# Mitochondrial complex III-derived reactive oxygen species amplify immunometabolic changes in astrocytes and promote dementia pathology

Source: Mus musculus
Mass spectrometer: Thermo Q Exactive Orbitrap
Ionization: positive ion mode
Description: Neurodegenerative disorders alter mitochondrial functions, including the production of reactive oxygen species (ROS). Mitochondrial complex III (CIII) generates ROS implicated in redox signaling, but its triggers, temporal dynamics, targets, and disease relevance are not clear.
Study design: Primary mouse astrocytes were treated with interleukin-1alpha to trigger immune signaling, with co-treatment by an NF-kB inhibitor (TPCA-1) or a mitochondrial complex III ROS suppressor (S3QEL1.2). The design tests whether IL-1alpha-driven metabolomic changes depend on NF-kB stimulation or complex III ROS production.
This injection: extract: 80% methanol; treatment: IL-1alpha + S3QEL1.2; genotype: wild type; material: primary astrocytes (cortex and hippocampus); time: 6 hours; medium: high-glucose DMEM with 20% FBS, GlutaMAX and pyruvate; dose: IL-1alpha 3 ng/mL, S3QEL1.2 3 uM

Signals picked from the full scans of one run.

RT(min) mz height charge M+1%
16.20 175.136 1.2e5 - -
16.20 213.074 1.0e5 - -
16.20 198.104 9.9e4 - -
16.20 511.011 6.6e4 - -
16.20 112.087 6.1e4 - -
16.20 373.054 5.3e4 - -
16.20 179.090 5.2e4 - -
16.20 319.119 4.8e4 - -
16.20 172.169 4.1e4 - -
16.23 175.129 3.4e5 - -
16.23 70.065 1.9e5 - -
16.23 175.107 1.4e5 - -
16.23 826.680 5.8e4 - -
16.23 180.074 5.7e4 - -
16.23 373.321 4.5e4 - -
16.23 171.095 4.4e4 - -
16.23 118.082 4.0e4 - -
16.23 333.033 4.0e4 - -
16.23 395.038 4.0e4 - -
16.23 589.148 3.8e4 - -
16.23 473.007 3.3e4 - -
16.25 371.212 2.6e5 1 13
16.25 393.041 1.0e5 - -
16.25 567.166 7.2e4 - -
16.25 447.207 6.0e4 - -
16.25 279.091 4.9e4 - -
16.25 569.141 4.6e4 - -
16.25 74.023 4.3e4 - -
16.25 73.063 4.2e4 - -
16.25 336.091 4.1e4 - -
16.25 489.029 3.5e4 - -
16.25 292.197 3.5e4 - -
16.27 349.230 4.7e5 1 14
16.27 219.083 2.6e5 - -
16.27 415.036 1.1e5 - -
16.27 992.120 6.3e4 - -
16.27 108.044 6.0e4 - -
16.27 114.102 5.9e4 - -
16.27 357.074 5.8e4 - -
16.27 491.172 5.7e4 - -
